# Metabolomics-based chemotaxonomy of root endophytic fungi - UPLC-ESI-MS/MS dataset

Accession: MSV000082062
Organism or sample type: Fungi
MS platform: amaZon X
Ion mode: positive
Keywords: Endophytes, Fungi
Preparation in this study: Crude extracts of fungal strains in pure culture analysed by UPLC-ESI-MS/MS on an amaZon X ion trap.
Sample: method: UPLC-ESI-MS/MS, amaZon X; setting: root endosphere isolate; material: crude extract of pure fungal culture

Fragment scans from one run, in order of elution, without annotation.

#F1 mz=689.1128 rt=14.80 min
[335.2220, 33]
[349.1774, 35]
[351.2084, 41]
[391.2035, 34]
[407.2006, 30]
[517.3066, 21]
[519.3265, 30]
[543.3317, 57]
[544.3491, 22]
[559.3400, 100]
[560.3128, 40]
[561.3524, 29]
[573.3352, 51]
[599.2668, 30]
[601.3376, 32]
[669.4753, 52]
[671.3893, 57]
[672.4280, 44]

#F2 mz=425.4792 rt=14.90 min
[161.0899, 30]
[184.0382, 35]
[187.0728, 23]
[243.1929, 33]
[281.1155, 29]
[298.1639, 42]
[299.1468, 23]
[309.1924, 37]
[326.2115, 41]
[327.3044, 35]
[338.1484, 46]
[355.1795, 33]
[365.2089, 49]
[366.2709, 35]
[396.3030, 25]
[399.4907, 28]
[406.3643, 32]
[407.3373, 100]

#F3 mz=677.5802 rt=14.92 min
[194.9929, 6]
[227.0950, 11]
[249.0854, 8]
[337.1583, 7]
[367.2378, 25]
[421.2130, 65]
[422.1745, 6]
[423.2752, 24]
[489.3106, 100]
[490.3221, 44]
[505.3083, 71]
[506.2406, 12]
[506.4540, 6]
[507.3527, 18]
[535.2732, 12]
[561.3691, 9]
[633.5583, 6]
[659.4624, 6]

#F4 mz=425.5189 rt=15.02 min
[215.0520, 19]
[216.0941, 29]
[239.0816, 17]
[242.1693, 20]
[258.1473, 18]
[273.0958, 27]
[282.1840, 31]
[310.2957, 18]
[328.3970, 20]
[336.3640, 23]
[339.2924, 41]
[357.0543, 20]
[365.1622, 37]
[405.3128, 83]
[406.3306, 100]
[407.2139, 27]
[408.2150, 27]
[409.3008, 52]

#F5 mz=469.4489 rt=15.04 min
[213.0730, 49]
[230.0845, 51]
[245.2407, 47]
[270.2403, 91]
[283.1780, 65]
[288.2094, 57]
[311.0305, 43]
[339.1810, 100]
[404.3972, 54]
[422.3018, 47]
[433.3329, 76]
[437.3174, 45]
[440.3454, 47]
[441.8343, 58]
[450.3306, 90]
[451.3934, 81]
[452.3967, 68]
[458.3197, 48]

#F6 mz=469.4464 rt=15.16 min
[251.0227, 42]
[283.0959, 64]
[300.1661, 37]
[327.2194, 34]
[335.0658, 42]
[337.1436, 68]
[339.1034, 54]
[341.1691, 31]
[355.0168, 34]
[397.1533, 47]
[411.2462, 36]
[422.3231, 44]
[425.2114, 38]
[450.2472, 42]
[451.3001, 100]
[452.3686, 71]
[453.3821, 44]
[467.3749, 34]

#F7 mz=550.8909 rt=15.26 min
[267.1144, 4]
[294.2679, 4]
[296.2063, 6]
[298.3055, 100]
[300.3420, 4]
[339.1259, 6]
[340.2783, 4]
[341.1322, 4]
[343.2537, 5]
[393.1752, 5]
[466.2479, 4]
[503.4112, 4]
[505.3440, 6]
[506.2481, 4]
[531.3112, 12]
[532.4638, 6]
[533.3965, 8]
[534.1896, 6]

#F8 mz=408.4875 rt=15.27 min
[226.0882, 28]
[240.1236, 15]
[267.0916, 8]
[268.1342, 29]
[294.1006, 8]
[308.1758, 8]
[322.2204, 8]
[335.2544, 9]
[350.2306, 100]
[351.2104, 20]
[364.3279, 27]
[365.2685, 12]
[366.2805, 89]
[367.2522, 26]
[380.2797, 32]
[381.2665, 16]
[390.2786, 40]
[391.3038, 14]

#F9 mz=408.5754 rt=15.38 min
[195.0638, 21]
[226.1094, 29]
[240.1086, 20]
[268.1106, 37]
[296.1439, 22]
[308.1770, 19]
[350.2804, 100]
[351.2339, 41]
[357.3830, 17]
[359.3563, 19]
[363.3158, 24]
[364.2956, 24]
[366.2627, 84]
[367.2637, 22]
[380.2949, 42]
[389.2792, 30]
[390.3508, 79]
[391.2957, 44]

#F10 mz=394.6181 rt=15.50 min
[134.0814, 100]
[135.0744, 8]
[136.0318, 1]
[251.3004, 2]
[252.1201, 7]
[282.1967, 8]
[308.2446, 2]
[309.3233, 2]
[322.2260, 32]
[322.6917, 2]
[323.2090, 45]
[324.1310, 4]

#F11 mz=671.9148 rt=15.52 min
[335.2174, 38]
[336.1393, 11]
[391.1842, 25]
[501.4147, 13]
[502.2876, 24]
[531.3056, 21]
[541.3336, 39]
[542.3295, 93]
[543.2878, 34]
[544.4202, 10]
[559.2919, 77]
[560.3839, 15]
[583.3538, 100]
[584.3714, 32]
[615.3959, 23]
[653.4152, 96]
[654.4510, 66]
[655.4544, 10]

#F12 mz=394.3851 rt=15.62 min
[134.0970, 19]
[171.0683, 4]
[199.0751, 8]
[211.1192, 10]
[215.0961, 3]
[225.1140, 3]
[251.1460, 7]
[253.1655, 3]
[267.1493, 16]
[268.1389, 100]
[269.1422, 30]
[270.1334, 4]
[283.2230, 3]
[309.1852, 5]
[323.2386, 8]
[335.2357, 9]
[375.3199, 3]
[376.2912, 4]

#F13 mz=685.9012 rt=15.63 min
[389.1468, 22]
[431.0534, 25]
[479.1159, 20]
[493.3657, 32]
[515.4307, 100]
[559.2092, 38]
[599.3201, 15]
[614.1781, 26]
[615.2718, 18]
[629.4594, 16]
[645.4593, 24]
[661.3972, 31]
[664.4299, 27]
[668.0849, 25]
[668.3113, 18]
[669.1174, 38]
[669.7471, 22]
[683.4173, 30]

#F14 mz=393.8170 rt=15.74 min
[134.1222, 78]
[199.0942, 12]
[211.1330, 9]
[241.1865, 5]
[251.1840, 8]
[252.1391, 6]
[253.1808, 7]
[267.1394, 23]
[268.1411, 100]
[269.1522, 34]
[282.1713, 6]
[309.1757, 9]
[322.2572, 28]
[323.2418, 31]
[324.1503, 4]
[335.2269, 13]
[336.2097, 10]
[337.2056, 5]

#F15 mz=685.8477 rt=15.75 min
[268.8345, 24]
[339.2854, 37]
[349.3677, 23]
[429.0359, 25]
[431.2394, 100]
[436.1483, 23]
[441.1469, 26]
[489.0536, 29]
[489.4118, 50]
[515.4380, 54]
[613.3358, 27]
[615.4727, 41]
[621.4296, 44]
[636.2411, 62]
[647.4030, 29]
[665.3968, 36]
[668.5004, 36]
[669.3944, 58]

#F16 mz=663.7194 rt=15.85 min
[336.2238, 3]
[489.3051, 4]
[491.3533, 2]
[495.2258, 24]
[496.2879, 16]
[497.2227, 2]
[507.3984, 2]
[549.3143, 6]
[550.3029, 4]
[551.3055, 100]
[552.3170, 36]
[553.2350, 5]
[607.3416, 96]
[608.2563, 27]
[619.3414, 3]
[645.4184, 4]
[646.3990, 2]
[647.3067, 2]

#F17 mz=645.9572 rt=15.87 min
[333.1762, 100]
[334.1797, 19]
[335.1822, 15]
[389.1939, 69]
[390.1923, 18]
[518.3482, 6]
[519.3307, 12]
[521.3456, 6]
[531.2513, 5]
[545.3484, 9]
[558.3674, 7]
[559.3781, 7]
[599.4282, 8]
[617.4575, 5]
[627.4153, 11]
[628.3747, 6]
[629.4017, 10]
[644.3776, 8]

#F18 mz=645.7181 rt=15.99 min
[333.1718, 83]
[334.1778, 17]
[335.1703, 9]
[389.2078, 100]
[390.2503, 20]
[493.2758, 8]
[503.3789, 7]
[507.3527, 8]
[517.3226, 6]
[519.2827, 6]
[521.3508, 10]
[531.2659, 6]
[559.3843, 9]
[617.3887, 10]
[626.2732, 6]
[627.4272, 10]
[629.3925, 23]
[643.4797, 26]

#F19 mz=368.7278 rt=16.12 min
[130.1566, 52]
[200.1368, 19]
[201.0493, 12]
[226.1245, 13]
[256.2145, 15]
[269.1484, 37]
[298.0531, 12]
[312.2608, 100]
[313.2804, 16]
[324.3674, 22]
[325.1400, 12]
[326.1492, 21]
[349.2568, 52]
[350.3014, 14]
[350.9670, 21]
[351.1552, 24]
[352.0844, 14]
[355.1534, 23]

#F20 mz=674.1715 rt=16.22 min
[184.0172, 23]
[335.2165, 25]
[336.1849, 23]
[449.2327, 19]
[502.3254, 24]
[519.4474, 19]
[542.3005, 40]
[543.3458, 94]
[544.3428, 57]
[560.3032, 20]
[565.2202, 23]
[585.3428, 54]
[586.3475, 35]
[601.4615, 47]
[637.4090, 42]
[655.4653, 100]
[656.4393, 52]
[657.4698, 26]

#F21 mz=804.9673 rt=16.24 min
[465.3130, 2]
[599.4724, 3]
[600.4777, 1]
[621.4528, 100]
[622.4193, 48]
[623.4401, 13]
[745.4383, 95]
[746.4302, 30]
[747.4361, 4]

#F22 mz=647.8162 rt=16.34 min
[335.1661, 20]
[391.2475, 25]
[392.1600, 8]
[477.3229, 9]
[507.4094, 10]
[517.3454, 28]
[518.3813, 100]
[519.3514, 36]
[520.2917, 7]
[535.3119, 10]
[547.4191, 6]
[558.3334, 7]
[559.3644, 80]
[560.3332, 23]
[561.3878, 6]
[629.4224, 71]
[630.4014, 38]
[631.4037, 8]

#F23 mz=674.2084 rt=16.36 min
[335.2114, 28]
[336.1064, 13]
[377.2663, 18]
[391.2089, 27]
[392.2393, 12]
[543.3856, 30]
[544.3760, 77]
[545.3121, 24]
[561.4314, 40]
[562.3842, 11]
[585.3387, 65]
[586.4093, 35]
[587.3190, 14]
[601.5133, 13]
[637.3928, 12]
[654.3810, 34]
[655.4435, 100]
[656.4091, 38]

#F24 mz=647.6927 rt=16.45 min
[263.1398, 3]
[335.2020, 10]
[389.2122, 2]
[391.2198, 5]
[392.2545, 2]
[407.2569, 2]
[507.3297, 6]
[517.3825, 5]
[518.3932, 18]
[519.3535, 100]
[520.3489, 32]
[521.2991, 4]
[559.3379, 10]
[560.3378, 4]
[627.5136, 4]
[628.4402, 6]
[629.4182, 17]
[630.4649, 10]

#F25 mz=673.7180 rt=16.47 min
[184.0369, 5]
[335.1716, 10]
[361.1911, 4]
[391.1724, 7]
[449.1690, 7]
[503.3855, 5]
[504.2837, 6]
[533.3182, 17]
[544.4355, 10]
[545.3395, 100]
[546.3543, 39]
[547.3108, 12]
[585.3334, 12]
[586.4072, 6]
[601.4414, 4]
[654.3347, 14]
[655.4023, 31]
[656.4260, 10]

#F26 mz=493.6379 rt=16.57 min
[223.1121, 1]
[269.0674, 17]
[381.2424, 100]
[382.2072, 25]
[383.2667, 4]

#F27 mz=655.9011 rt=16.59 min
[251.0422, 4]
[317.1989, 34]
[318.2172, 7]
[319.1855, 100]
[320.1986, 13]
[373.2375, 16]
[374.1659, 12]
[375.2133, 48]
[376.2722, 12]
[383.3344, 3]
[561.4502, 8]
[573.3970, 4]
[592.4756, 4]
[610.5894, 4]
[618.4203, 4]
[636.3448, 5]
[637.4263, 5]
[640.3245, 5]

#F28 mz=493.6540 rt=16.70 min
[171.9401, 2]
[211.0949, 2]
[223.1251, 2]
[239.0728, 2]
[243.0983, 4]
[269.1043, 14]
[270.1677, 3]
[381.2536, 100]
[382.2522, 19]
[383.2864, 4]
[433.3286, 2]
[447.1086, 2]
[449.3721, 4]
[462.3089, 2]
[474.3629, 2]
[475.3062, 5]
[476.4152, 4]
[477.3579, 5]

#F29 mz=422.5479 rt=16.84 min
[134.0793, 19]
[135.0590, 3]
[148.0844, 15]
[190.1546, 2]
[195.0294, 4]
[296.2599, 5]
[322.2507, 6]
[323.3538, 4]
[336.2272, 100]
[337.2406, 38]
[338.2576, 7]
[350.2973, 14]
[351.2706, 7]
[352.2529, 2]
[364.2040, 1]
[377.0401, 2]
[377.3688, 2]
[380.1787, 2]

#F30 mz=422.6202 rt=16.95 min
[134.0837, 15]
[135.0688, 2]
[148.0864, 14]
[162.0855, 2]
[195.0350, 4]
[210.0631, 2]
[296.2132, 5]
[322.2074, 9]
[323.2376, 3]
[336.2172, 100]
[337.2210, 38]
[338.2591, 4]
[350.2460, 11]
[351.2683, 8]
[352.2935, 2]
[364.2168, 2]
[365.2981, 2]
[377.3520, 2]
